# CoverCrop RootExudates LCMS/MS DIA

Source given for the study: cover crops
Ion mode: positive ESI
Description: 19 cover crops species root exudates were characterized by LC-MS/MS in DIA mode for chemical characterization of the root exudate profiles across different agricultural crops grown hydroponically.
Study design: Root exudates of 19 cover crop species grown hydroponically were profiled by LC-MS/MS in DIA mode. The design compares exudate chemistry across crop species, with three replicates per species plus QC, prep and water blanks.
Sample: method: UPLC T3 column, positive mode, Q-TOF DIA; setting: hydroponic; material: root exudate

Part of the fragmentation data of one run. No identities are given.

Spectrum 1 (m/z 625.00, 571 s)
(533.366 159)  (490.342 250)  (489.340 1000)  (463.267 90)  (446.313 85)  (445.313 352)  (361.235 79)  (357.147 406)  (351.130 191)  (282.223 92)

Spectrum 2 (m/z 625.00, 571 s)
(533.366 355)  (490.342 252)  (489.340 1000)  (463.268 88)  (445.314 249)  (361.236 143)  (357.147 430)  (351.131 206)  (282.223 95)  (201.048 89)

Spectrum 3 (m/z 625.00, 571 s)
(534.369 146)  (533.366 611)  (490.342 252)  (489.340 1000)  (457.221 96)  (445.314 171)  (361.235 188)  (357.148 443)  (351.131 200)  (282.222 100)

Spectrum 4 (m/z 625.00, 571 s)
(534.370 253)  (533.366 915)  (490.341 260)  (489.340 1000)  (457.220 135)  (445.314 109)  (361.235 230)  (357.147 431)  (351.131 174)  (279.094 107)

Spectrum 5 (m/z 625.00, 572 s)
(534.370 266)  (533.366 1000)  (490.341 191)  (489.340 753)  (457.221 130)  (361.235 177)  (357.148 293)  (351.131 135)  (201.047 72)  (133.086 79)

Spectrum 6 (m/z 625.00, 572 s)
(577.392 60)  (534.369 272)  (533.366 1000)  (490.342 149)  (489.340 593)  (457.220 123)  (361.236 131)  (357.147 232)  (351.131 93)  (133.087 75)

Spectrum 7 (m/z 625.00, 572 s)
(577.392 138)  (534.369 273)  (533.366 1000)  (490.341 111)  (489.340 473)  (457.221 129)  (361.235 96)  (357.147 187)  (351.131 79)  (133.087 72)

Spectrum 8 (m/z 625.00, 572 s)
(578.394 77)  (577.392 279)  (534.369 255)  (533.366 1000)  (490.339 99)  (489.340 365)  (457.220 125)  (357.148 182)  (279.093 70)  (201.047 72)

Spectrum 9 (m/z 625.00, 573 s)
(578.396 152)  (577.392 532)  (539.283 79)  (534.369 266)  (533.366 1000)  (489.340 273)  (457.221 119)  (357.147 160)  (201.047 72)  (133.086 84)

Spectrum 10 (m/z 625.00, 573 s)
(578.396 249)  (577.393 905)  (539.283 102)  (534.369 276)  (533.367 1000)  (507.294 92)  (489.340 195)  (457.221 115)  (357.148 166)  (279.094 102)

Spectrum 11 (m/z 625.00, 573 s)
(578.396 292)  (577.393 1000)  (539.283 97)  (534.368 203)  (533.367 750)  (507.294 84)  (489.340 108)  (457.220 82)  (357.147 114)  (133.086 88)

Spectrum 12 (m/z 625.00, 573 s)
(621.419 104)  (578.396 292)  (577.393 1000)  (539.283 93)  (534.369 155)  (533.367 564)  (434.216 89)  (415.211 86)  (357.147 86)  (133.087 80)

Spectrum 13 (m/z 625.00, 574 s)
(621.419 206)  (578.396 292)  (577.393 1000)  (539.282 86)  (534.368 121)  (533.367 456)  (434.216 91)  (415.211 105)  (405.262 103)  (335.127 85)

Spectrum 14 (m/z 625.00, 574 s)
(622.421 106)  (621.419 370)  (578.396 297)  (577.393 1000)  (534.368 101)  (533.367 366)  (451.231 94)  (434.216 103)  (415.210 137)  (405.262 172)

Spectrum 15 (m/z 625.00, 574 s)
(622.421 193)  (621.419 634)  (578.395 284)  (577.392 1000)  (533.366 285)  (515.262 102)  (451.230 119)  (434.214 110)  (415.210 164)  (405.261 275)

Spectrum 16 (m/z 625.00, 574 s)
(622.422 325)  (621.419 1000)  (578.395 275)  (577.393 942)  (533.366 201)  (515.263 166)  (451.230 136)  (415.210 158)  (405.262 391)  (311.295 293)

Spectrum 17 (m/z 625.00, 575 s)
(622.422 299)  (621.419 1000)  (578.395 176)  (577.393 623)  (515.261 175)  (451.231 118)  (430.390 124)  (415.210 109)  (405.261 329)  (311.295 440)

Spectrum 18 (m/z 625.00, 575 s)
(622.422 306)  (621.419 1000)  (578.394 139)  (577.392 473)  (515.262 174)  (434.215 103)  (430.390 171)  (405.262 287)  (312.297 119)  (311.295 593)

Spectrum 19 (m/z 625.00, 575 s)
(622.423 310)  (621.419 1000)  (578.395 115)  (577.392 375)  (515.262 158)  (430.390 218)  (427.210 136)  (405.262 232)  (312.298 137)  (311.295 710)

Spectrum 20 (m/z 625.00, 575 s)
(622.422 304)  (621.419 1000)  (577.393 331)  (515.262 152)  (434.216 107)  (430.390 231)  (427.210 257)  (405.262 169)  (312.297 158)  (311.295 733)

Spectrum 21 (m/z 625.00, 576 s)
(622.422 317)  (621.419 1000)  (577.392 271)  (515.262 151)  (430.390 213)  (427.210 493)  (421.233 227)  (405.263 125)  (312.297 143)  (311.295 706)

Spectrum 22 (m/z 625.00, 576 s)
(622.421 292)  (621.419 1000)  (577.392 201)  (515.261 147)  (430.389 174)  (428.213 186)  (427.210 794)  (421.233 483)  (311.295 567)  (133.087 150)

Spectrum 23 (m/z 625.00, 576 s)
(622.420 244)  (621.419 806)  (478.242 153)  (449.287 231)  (428.213 232)  (427.209 1000)  (421.233 786)  (321.144 169)  (311.294 334)  (133.087 152)

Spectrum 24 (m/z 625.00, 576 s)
(622.421 157)  (621.419 538)  (478.241 185)  (449.287 333)  (428.213 234)  (427.209 1000)  (422.236 163)  (421.233 966)  (415.209 175)  (321.144 223)

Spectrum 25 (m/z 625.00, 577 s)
(621.418 336)  (478.241 179)  (449.288 419)  (428.213 185)  (427.210 828)  (422.237 178)  (421.233 1000)  (415.210 211)  (394.330 184)  (321.144 213)

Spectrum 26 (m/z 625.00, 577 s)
(621.419 223)  (515.261 172)  (478.241 202)  (449.288 492)  (427.209 718)  (422.236 180)  (421.232 1000)  (415.210 246)  (394.329 233)  (321.143 216)

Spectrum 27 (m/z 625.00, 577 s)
(515.262 179)  (478.241 232)  (449.288 579)  (428.213 150)  (427.209 667)  (422.236 182)  (421.233 1000)  (415.210 320)  (394.329 271)  (321.144 214)

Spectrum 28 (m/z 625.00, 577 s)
(515.262 231)  (478.242 305)  (450.291 155)  (449.287 669)  (427.209 699)  (422.236 179)  (421.232 1000)  (415.210 430)  (394.329 295)  (321.144 229)

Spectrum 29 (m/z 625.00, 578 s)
(515.261 260)  (478.241 435)  (449.288 790)  (428.214 192)  (427.209 890)  (421.233 1000)  (415.210 625)  (394.330 312)  (321.144 207)  (133.087 185)

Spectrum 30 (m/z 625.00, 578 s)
(515.261 187)  (493.313 265)  (478.241 429)  (449.287 589)  (428.212 211)  (427.209 1000)  (421.232 641)  (415.209 540)  (394.329 191)  (360.362 296)

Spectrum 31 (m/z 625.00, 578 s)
(493.314 455)  (478.242 399)  (449.288 316)  (428.213 233)  (427.210 1000)  (421.233 305)  (415.210 398)  (360.363 693)  (301.141 219)  (268.300 225)

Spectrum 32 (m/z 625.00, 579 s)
(493.313 601)  (478.242 306)  (428.213 209)  (427.210 970)  (415.209 224)  (361.366 240)  (360.363 1000)  (301.142 221)  (268.300 334)  (91.054 212)

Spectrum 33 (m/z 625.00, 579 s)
(522.267 175)  (493.314 583)  (478.241 225)  (428.213 180)  (427.209 762)  (361.366 258)  (360.363 1000)  (301.142 203)  (268.300 323)  (91.054 199)

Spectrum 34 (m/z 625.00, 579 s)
(522.268 210)  (493.314 646)  (478.241 173)  (428.212 166)  (427.209 746)  (361.366 257)  (360.362 1000)  (301.142 181)  (268.300 324)  (91.055 196)

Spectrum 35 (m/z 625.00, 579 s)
(522.268 299)  (494.318 200)  (493.314 769)  (428.213 191)  (427.210 874)  (361.366 251)  (360.363 1000)  (301.142 183)  (268.300 314)  (91.055 203)

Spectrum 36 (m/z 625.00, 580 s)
(537.340 227)  (522.267 411)  (494.317 220)  (493.314 855)  (432.269 275)  (428.213 221)  (427.209 1000)  (361.366 234)  (360.362 926)  (268.300 285)

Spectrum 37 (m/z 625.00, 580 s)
(539.283 279)  (537.340 479)  (522.268 507)  (515.262 263)  (493.314 798)  (454.282 249)  (432.270 407)  (427.210 1000)  (360.363 779)  (268.301 225)

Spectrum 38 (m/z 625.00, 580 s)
(539.283 371)  (538.344 256)  (537.340 1000)  (522.268 665)  (515.262 499)  (493.314 722)  (454.282 486)  (432.269 539)  (427.210 995)  (360.363 603)

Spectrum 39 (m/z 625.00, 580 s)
(539.283 285)  (538.343 271)  (537.340 1000)  (522.268 493)  (515.262 482)  (493.314 313)  (454.282 483)  (432.269 383)  (427.209 527)  (360.363 255)

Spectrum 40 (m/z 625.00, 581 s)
(539.284 236)  (538.343 262)  (537.340 1000)  (522.268 379)  (515.262 496)  (476.295 260)  (454.785 208)  (454.283 472)  (432.269 256)  (427.210 325)

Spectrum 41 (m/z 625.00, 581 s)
(581.366 267)  (539.283 236)  (538.344 266)  (537.340 1000)  (522.268 368)  (515.262 526)  (476.296 368)  (454.784 195)  (454.283 479)  (427.210 256)

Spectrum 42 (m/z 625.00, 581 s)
(581.366 492)  (539.282 229)  (538.343 271)  (537.340 1000)  (522.268 380)  (515.262 592)  (476.797 242)  (476.295 533)  (454.283 471)  (427.209 265)

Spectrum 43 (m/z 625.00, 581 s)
(581.366 1000)  (539.283 296)  (537.339 966)  (522.267 473)  (515.261 668)  (498.307 455)  (476.797 363)  (476.295 816)  (454.282 468)  (427.209 376)

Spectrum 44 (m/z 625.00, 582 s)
(582.370 309)  (581.366 1000)  (537.340 483)  (522.268 334)  (515.262 433)  (498.308 502)  (476.798 298)  (476.296 602)  (427.210 356)  (383.205 404)

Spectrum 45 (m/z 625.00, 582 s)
(582.370 304)  (581.366 1000)  (537.339 242)  (520.322 262)  (515.262 330)  (498.810 246)  (498.309 508)  (476.295 443)  (427.209 353)  (383.205 655)

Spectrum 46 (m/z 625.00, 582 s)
(582.370 251)  (581.366 820)  (520.321 307)  (515.262 248)  (498.810 216)  (498.308 474)  (476.295 282)  (427.209 314)  (384.207 186)  (383.204 1000)

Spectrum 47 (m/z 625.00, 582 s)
(582.370 132)  (581.366 414)  (520.823 111)  (520.322 222)  (515.262 139)  (498.811 123)  (498.309 236)  (427.210 170)  (384.208 185)  (383.205 1000)

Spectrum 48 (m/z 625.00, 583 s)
(581.366 194)  (542.335 97)  (520.824 81)  (520.322 156)  (515.263 85)  (498.309 122)  (427.210 94)  (384.208 196)  (383.205 1000)  (327.142 98)

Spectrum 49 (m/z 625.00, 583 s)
(581.366 100)  (542.335 89)  (520.823 58)  (520.322 108)  (515.263 59)  (498.309 66)  (427.210 53)  (384.208 225)  (383.205 1000)  (327.142 99)

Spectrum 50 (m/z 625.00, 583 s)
(581.366 49)  (564.347 43)  (542.836 44)  (542.335 81)  (520.321 77)  (515.261 41)  (384.209 175)  (383.205 1000)  (327.142 107)  (267.121 44)

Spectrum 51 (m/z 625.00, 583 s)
(564.349 36)  (542.836 28)  (542.335 51)  (520.322 37)  (515.262 24)  (384.209 151)  (383.205 1000)  (327.142 83)  (281.052 30)  (267.121 37)

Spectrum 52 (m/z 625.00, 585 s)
(608.374 26)  (586.863 18)  (586.361 30)  (564.347 21)  (385.215 24)  (384.208 163)  (383.204 1000)  (327.142 56)  (267.121 26)  (228.233 65)

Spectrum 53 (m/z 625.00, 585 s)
(608.876 33)  (608.375 59)  (586.361 57)  (522.268 36)  (384.208 235)  (383.403 47)  (383.205 1000)  (327.142 88)  (267.121 41)  (228.233 193)

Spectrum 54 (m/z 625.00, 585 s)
(608.876 44)  (608.375 78)  (586.360 54)  (522.268 51)  (384.208 203)  (383.403 38)  (383.205 1000)  (327.142 76)  (229.236 46)  (228.233 304)

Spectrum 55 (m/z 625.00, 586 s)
(608.877 60)  (608.373 101)  (586.360 57)  (522.267 79)  (384.208 178)  (383.204 1000)  (327.142 66)  (229.236 74)  (228.233 497)  (133.086 54)

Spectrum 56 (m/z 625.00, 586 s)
(608.876 84)  (608.374 146)  (566.294 92)  (522.268 165)  (515.263 100)  (384.208 194)  (383.204 1000)  (229.236 138)  (228.233 919)  (133.086 109)

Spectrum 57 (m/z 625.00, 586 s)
(608.374 137)  (566.293 166)  (522.268 199)  (515.263 146)  (399.179 137)  (384.208 120)  (383.204 644)  (229.236 134)  (228.233 1000)  (133.086 158)

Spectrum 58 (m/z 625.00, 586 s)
(566.294 308)  (522.267 247)  (515.263 212)  (434.256 154)  (413.250 210)  (412.243 150)  (399.179 233)  (383.205 431)  (228.233 1000)  (133.087 202)

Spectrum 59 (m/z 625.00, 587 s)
(566.293 562)  (522.268 288)  (515.262 403)  (434.257 429)  (413.252 496)  (412.243 269)  (399.179 434)  (383.205 324)  (228.233 1000)  (133.087 336)

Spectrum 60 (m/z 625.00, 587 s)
(566.295 963)  (515.262 775)  (456.268 565)  (434.759 480)  (434.256 1000)  (413.251 827)  (412.242 489)  (399.179 744)  (228.233 780)  (133.087 501)

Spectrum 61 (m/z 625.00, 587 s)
(566.294 789)  (515.262 745)  (456.771 358)  (456.269 718)  (434.758 458)  (434.256 1000)  (413.251 681)  (412.243 354)  (399.179 627)  (133.087 331)

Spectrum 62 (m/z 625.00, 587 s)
(566.294 679)  (515.262 796)  (478.281 475)  (456.771 473)  (456.269 1000)  (434.757 494)  (434.257 961)  (413.251 488)  (399.179 604)  (353.211 318)

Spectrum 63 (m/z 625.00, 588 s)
(566.296 396)  (515.264 568)  (478.283 538)  (456.772 496)  (456.270 1000)  (434.759 301)  (434.257 706)  (399.182 308)  (353.210 282)  (84.960 415)

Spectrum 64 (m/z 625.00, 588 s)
(566.295 419)  (515.262 606)  (500.295 265)  (478.784 351)  (478.281 811)  (456.771 488)  (456.269 1000)  (434.256 526)  (399.179 337)  (353.210 266)

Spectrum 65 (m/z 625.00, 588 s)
(610.320 297)  (566.294 339)  (515.262 554)  (500.295 437)  (478.784 438)  (478.281 1000)  (456.771 465)  (456.270 948)  (434.257 349)  (399.180 269)

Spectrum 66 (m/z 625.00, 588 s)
(610.320 239)  (566.294 229)  (515.262 446)  (500.797 284)  (500.295 549)  (478.784 477)  (478.280 1000)  (456.771 326)  (456.268 697)  (279.093 237)

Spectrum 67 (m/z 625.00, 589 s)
(610.320 277)  (522.307 332)  (515.262 490)  (500.798 398)  (500.295 764)  (478.784 461)  (478.281 1000)  (457.276 236)  (456.770 273)  (456.269 573)

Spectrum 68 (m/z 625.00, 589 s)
(522.308 555)  (515.262 597)  (500.797 508)  (500.295 1000)  (478.784 478)  (478.281 953)  (457.277 377)  (456.269 389)  (411.095 317)  (382.246 338)

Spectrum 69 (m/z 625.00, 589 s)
(522.809 393)  (522.308 797)  (515.262 768)  (500.797 525)  (500.295 1000)  (478.784 363)  (478.281 798)  (457.277 617)  (411.095 507)  (382.246 772)

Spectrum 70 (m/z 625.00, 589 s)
(544.321 329)  (522.810 319)  (522.307 597)  (515.261 630)  (500.797 320)  (500.295 662)  (478.281 354)  (457.276 578)  (411.094 461)  (382.246 1000)

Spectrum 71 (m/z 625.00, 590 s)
(544.321 253)  (522.809 187)  (522.305 392)  (515.262 475)  (500.798 160)  (500.295 315)  (457.277 479)  (411.093 366)  (383.250 228)  (382.247 1000)

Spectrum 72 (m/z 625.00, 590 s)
(566.333 119)  (544.322 210)  (522.305 241)  (515.262 385)  (500.295 156)  (457.277 369)  (411.094 304)  (385.256 123)  (383.249 226)  (382.246 1000)

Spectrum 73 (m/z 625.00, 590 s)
(566.334 110)  (544.321 147)  (522.307 155)  (515.262 287)  (457.277 285)  (411.094 269)  (385.256 131)  (383.250 228)  (382.247 1000)  (201.047 94)

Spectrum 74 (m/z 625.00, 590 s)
(566.334 104)  (544.321 122)  (515.261 234)  (457.277 220)  (411.094 264)  (385.256 158)  (383.249 220)  (382.246 1000)  (201.048 107)  (172.170 163)

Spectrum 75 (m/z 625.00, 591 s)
(566.334 118)  (522.269 125)  (515.262 222)  (457.277 161)  (411.095 271)  (385.257 191)  (383.251 209)  (382.247 1000)  (279.094 109)  (172.170 249)

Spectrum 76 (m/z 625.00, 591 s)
(522.267 134)  (515.262 241)  (457.278 123)  (411.094 322)  (385.257 198)  (383.250 203)  (382.246 1000)  (376.293 142)  (254.248 128)  (172.170 377)

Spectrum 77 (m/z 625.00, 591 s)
(515.261 302)  (411.094 380)  (385.256 230)  (383.249 207)  (382.246 1000)  (376.294 222)  (371.162 193)  (279.094 208)  (201.047 201)  (172.170 547)

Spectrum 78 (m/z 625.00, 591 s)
(615.372 283)  (515.262 471)  (501.304 481)  (411.094 520)  (382.246 1000)  (376.294 363)  (371.164 337)  (279.094 289)  (201.048 346)  (172.170 811)

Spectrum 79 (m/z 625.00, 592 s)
(615.371 365)  (515.261 595)  (501.303 1000)  (411.094 527)  (382.246 651)  (376.294 410)  (371.163 468)  (279.093 370)  (201.047 384)  (172.170 792)

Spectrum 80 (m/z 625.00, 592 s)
(615.372 301)  (515.262 510)  (501.303 1000)  (475.304 353)  (371.163 396)  (355.246 457)  (319.224 305)  (279.093 350)  (201.047 405)  (172.170 453)

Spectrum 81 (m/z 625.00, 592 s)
(566.295 259)  (515.262 365)  (501.304 1000)  (475.303 346)  (429.283 325)  (371.163 352)  (355.245 534)  (319.224 260)  (279.094 282)  (201.047 291)

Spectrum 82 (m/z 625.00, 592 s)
(515.262 338)  (501.303 1000)  (475.305 420)  (429.282 477)  (371.163 389)  (355.246 710)  (319.223 299)  (316.300 305)  (279.094 343)  (201.047 421)

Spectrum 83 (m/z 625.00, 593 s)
(501.304 1000)  (475.304 464)  (429.283 862)  (371.162 481)  (355.245 884)  (319.224 409)  (316.300 389)  (279.094 423)  (227.201 377)  (201.047 420)

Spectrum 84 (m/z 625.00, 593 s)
(501.304 812)  (475.305 516)  (429.282 984)  (371.163 509)  (355.246 1000)  (319.223 472)  (316.300 397)  (279.094 529)  (227.201 389)  (201.047 548)

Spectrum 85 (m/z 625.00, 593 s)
(545.330 660)  (501.304 456)  (475.304 424)  (429.282 1000)  (371.163 503)  (355.245 722)  (319.224 491)  (279.094 503)  (227.201 398)  (201.047 490)

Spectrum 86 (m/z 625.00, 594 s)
(545.329 1000)  (475.305 458)  (429.282 896)  (371.162 527)  (355.245 494)  (319.222 500)  (316.302 403)  (279.094 561)  (227.201 426)  (201.046 563)

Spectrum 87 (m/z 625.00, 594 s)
(545.330 1000)  (475.305 365)  (429.282 548)  (399.272 416)  (371.162 389)  (327.250 378)  (319.224 480)  (279.094 453)  (227.201 439)  (201.047 444)

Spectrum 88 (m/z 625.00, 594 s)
(545.329 1000)  (475.305 435)  (429.282 392)  (399.272 863)  (371.162 423)  (327.249 588)  (319.224 512)  (279.094 567)  (227.200 521)  (201.047 543)

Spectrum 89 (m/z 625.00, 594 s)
(545.328 590)  (475.304 264)  (399.271 1000)  (371.163 310)  (327.250 750)  (319.224 354)  (279.094 320)  (227.200 347)  (201.046 297)  (84.960 219)

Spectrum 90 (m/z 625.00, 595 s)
(545.329 340)  (475.307 232)  (400.276 204)  (399.271 1000)  (371.163 200)  (327.250 779)  (319.224 287)  (279.094 276)  (227.201 268)  (201.047 251)

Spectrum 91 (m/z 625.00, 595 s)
(545.327 170)  (475.306 177)  (473.307 164)  (400.276 186)  (399.272 1000)  (327.251 931)  (319.224 256)  (279.093 217)  (227.201 200)  (201.047 215)

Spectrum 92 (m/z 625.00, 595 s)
(589.355 142)  (473.309 151)  (400.275 163)  (399.272 963)  (328.254 144)  (327.251 1000)  (319.224 202)  (279.093 159)  (227.201 197)  (201.048 166)

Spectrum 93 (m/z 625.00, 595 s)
(589.355 148)  (400.276 163)  (399.272 834)  (328.254 167)  (327.251 1000)  (319.224 184)  (279.094 147)  (228.233 129)  (227.201 160)  (201.047 129)

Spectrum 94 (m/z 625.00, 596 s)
(589.355 151)  (400.276 131)  (399.272 722)  (328.255 176)  (327.251 1000)  (324.326 187)  (319.224 185)  (228.233 131)  (227.201 147)  (201.047 137)

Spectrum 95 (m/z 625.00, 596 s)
(603.407 134)  (399.272 552)  (328.253 166)  (327.251 1000)  (324.326 236)  (319.224 223)  (279.093 151)  (228.232 139)  (227.201 160)  (201.047 149)

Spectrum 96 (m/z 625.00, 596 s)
(603.408 197)  (443.299 313)  (409.267 160)  (399.271 453)  (328.255 168)  (327.251 1000)  (324.326 314)  (319.224 284)  (227.201 186)  (201.047 149)

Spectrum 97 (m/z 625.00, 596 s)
(603.408 271)  (443.298 687)  (409.266 224)  (399.271 333)  (327.251 1000)  (324.326 372)  (319.224 386)  (279.093 221)  (227.201 236)  (201.047 220)

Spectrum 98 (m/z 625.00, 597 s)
(603.407 263)  (443.298 1000)  (371.277 224)  (339.158 319)  (327.251 610)  (324.327 279)  (319.224 349)  (279.094 242)  (227.201 224)  (201.047 221)

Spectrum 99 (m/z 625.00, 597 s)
(603.409 201)  (444.302 205)  (443.298 1000)  (409.266 176)  (371.275 266)  (339.158 373)  (327.250 322)  (319.224 290)  (279.094 169)  (227.201 196)

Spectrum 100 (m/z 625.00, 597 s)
(603.408 179)  (444.301 228)  (443.298 1000)  (409.267 148)  (371.277 373)  (339.158 433)  (327.250 184)  (319.224 208)  (279.094 139)  (227.201 181)
